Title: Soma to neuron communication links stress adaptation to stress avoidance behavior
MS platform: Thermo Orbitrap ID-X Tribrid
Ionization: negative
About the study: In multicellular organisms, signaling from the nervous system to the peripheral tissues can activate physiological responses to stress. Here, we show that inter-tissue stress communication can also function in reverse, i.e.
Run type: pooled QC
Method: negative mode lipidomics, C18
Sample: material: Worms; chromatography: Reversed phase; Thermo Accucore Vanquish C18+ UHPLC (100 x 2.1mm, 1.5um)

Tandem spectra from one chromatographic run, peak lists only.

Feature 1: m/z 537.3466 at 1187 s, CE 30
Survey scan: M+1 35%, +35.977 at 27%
mz_values <- c(59.014, 94.831, 163.270, 199.304, 463.886, 477.324)
intensity_values <- c(100, 39, 44, 37, 42, 85)

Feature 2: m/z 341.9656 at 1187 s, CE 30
mz_values <- c(59.014, 68.996, 112.985, 140.979)
intensity_values <- c(16, 14, 100, 10)

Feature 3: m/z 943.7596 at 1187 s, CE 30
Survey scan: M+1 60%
mz_values <- c(157.114, 255.233)
intensity_values <- c(73, 100)

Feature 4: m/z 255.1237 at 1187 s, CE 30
mz_values <- c(172.958)
intensity_values <- c(100)

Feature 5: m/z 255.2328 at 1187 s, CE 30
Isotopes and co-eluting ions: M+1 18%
mz_values <- c(255.123, 255.162, 255.199, 255.233, 255.287, 255.303)
intensity_values <- c(1, 1, 5, 100, 1, 1)

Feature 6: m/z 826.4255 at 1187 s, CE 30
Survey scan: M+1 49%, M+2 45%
mz_values <- c(117.940, 273.431, 385.234, 496.814)
intensity_values <- c(89, 88, 100, 80)

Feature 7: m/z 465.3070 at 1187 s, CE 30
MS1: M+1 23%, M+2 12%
mz_values <- c(59.014, 82.337, 136.126, 405.288)
intensity_values <- c(100, 5, 5, 32)

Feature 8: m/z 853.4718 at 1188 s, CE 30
mz_values <- c(133.461, 603.018, 826.391)
intensity_values <- c(73, 84, 100)

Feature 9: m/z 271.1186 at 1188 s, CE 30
mz_values <- c(87.009, 111.046, 200.792, 211.978, 271.120)
intensity_values <- c(49, 35, 36, 39, 100)

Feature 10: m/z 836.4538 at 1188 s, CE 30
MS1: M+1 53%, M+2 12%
mz_values <- c(140.541, 141.017, 158.794, 183.487, 273.435, 455.310, 822.261)
intensity_values <- c(100, 97, 79, 76, 89, 86, 97)

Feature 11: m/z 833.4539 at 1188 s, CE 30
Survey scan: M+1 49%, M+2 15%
mz_values <- c(87.400, 173.899, 283.168, 761.730)
intensity_values <- c(80, 90, 92, 100)

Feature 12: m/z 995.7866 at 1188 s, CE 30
mz_values <- c(267.233, 268.238, 279.233, 281.248, 282.253, 295.266, 307.266, 308.269)
intensity_values <- c(43, 18, 20, 100, 33, 11, 34, 15)

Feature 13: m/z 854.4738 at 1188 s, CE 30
mz_values <- c(101.095, 214.112, 607.549, 672.311, 815.943)
intensity_values <- c(100, 85, 78, 82, 86)

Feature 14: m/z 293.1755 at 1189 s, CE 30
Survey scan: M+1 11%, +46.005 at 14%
mz_values <- c(61.988, 193.141, 193.160, 221.155, 249.186, 293.178)
intensity_values <- c(19, 17, 100, 18, 70, 60)

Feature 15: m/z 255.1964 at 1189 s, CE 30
mz_values <- c(255.162, 255.199, 255.233)
intensity_values <- c(1, 5, 100)

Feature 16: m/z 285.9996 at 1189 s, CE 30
mz_values <- c(52.000, 59.014, 212.767, 259.829)
intensity_values <- c(12, 100, 13, 13)

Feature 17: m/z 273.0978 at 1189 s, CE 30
mz_values <- c(59.014, 73.029, 87.009, 213.077, 273.100)
intensity_values <- c(80, 44, 86, 100, 93)

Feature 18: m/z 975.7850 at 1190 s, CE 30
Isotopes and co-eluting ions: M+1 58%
mz_values <- c(106.767, 129.596, 599.276)
intensity_values <- c(98, 100, 97)

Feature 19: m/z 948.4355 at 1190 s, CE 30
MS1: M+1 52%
mz_values <- c(98.939, 156.981, 198.032, 458.028)
intensity_values <- c(82, 100, 76, 75)

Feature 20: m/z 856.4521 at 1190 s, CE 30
mz_values <- c(267.233, 281.248, 390.384, 409.404, 705.077, 753.572)
intensity_values <- c(100, 91, 22, 47, 22, 25)

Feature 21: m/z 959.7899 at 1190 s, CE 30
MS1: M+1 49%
mz_values <- c(107.926, 108.396, 115.706, 323.506, 612.906, 742.392)
intensity_values <- c(88, 100, 77, 90, 93, 88)

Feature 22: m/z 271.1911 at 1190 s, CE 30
mz_values <- c(139.076, 211.918, 271.192)
intensity_values <- c(40, 54, 100)

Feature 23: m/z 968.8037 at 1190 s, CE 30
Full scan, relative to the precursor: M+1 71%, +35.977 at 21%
mz_values <- c(135.860, 253.217, 260.931, 267.233, 281.247, 285.843, 295.265, 463.669, 872.759, 968.796)
intensity_values <- c(14, 30, 15, 69, 100, 13, 23, 14, 13, 95)

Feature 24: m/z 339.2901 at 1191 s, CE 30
mz_values <- c(58.073, 59.014, 104.875, 111.116, 339.287)
intensity_values <- c(13, 15, 15, 12, 100)

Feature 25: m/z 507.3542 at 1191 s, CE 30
mz_values <- c(59.014, 63.884, 435.451)
intensity_values <- c(100, 25, 29)

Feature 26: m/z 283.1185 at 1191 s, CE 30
mz_values <- c(282.252, 283.198, 283.264, 283.347)
intensity_values <- c(1, 1, 100, 1)

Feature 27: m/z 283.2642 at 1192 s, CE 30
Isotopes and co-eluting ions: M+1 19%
mz_values <- c(283.198, 283.264, 283.347)
intensity_values <- c(1, 100, 1)

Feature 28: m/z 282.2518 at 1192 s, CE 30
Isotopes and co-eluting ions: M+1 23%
mz_values <- c(75.631, 76.600, 110.375, 115.588, 161.387, 201.025, 282.252)
intensity_values <- c(6, 5, 5, 6, 6, 8, 100)

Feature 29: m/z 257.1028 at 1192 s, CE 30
mz_values <- c(87.009, 257.104)
intensity_values <- c(50, 100)

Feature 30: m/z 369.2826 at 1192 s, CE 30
mz_values <- c(56.544, 59.014, 69.195, 87.130, 99.009, 110.465, 113.655, 138.690, 369.285)
intensity_values <- c(11, 28, 11, 10, 23, 14, 10, 12, 100)
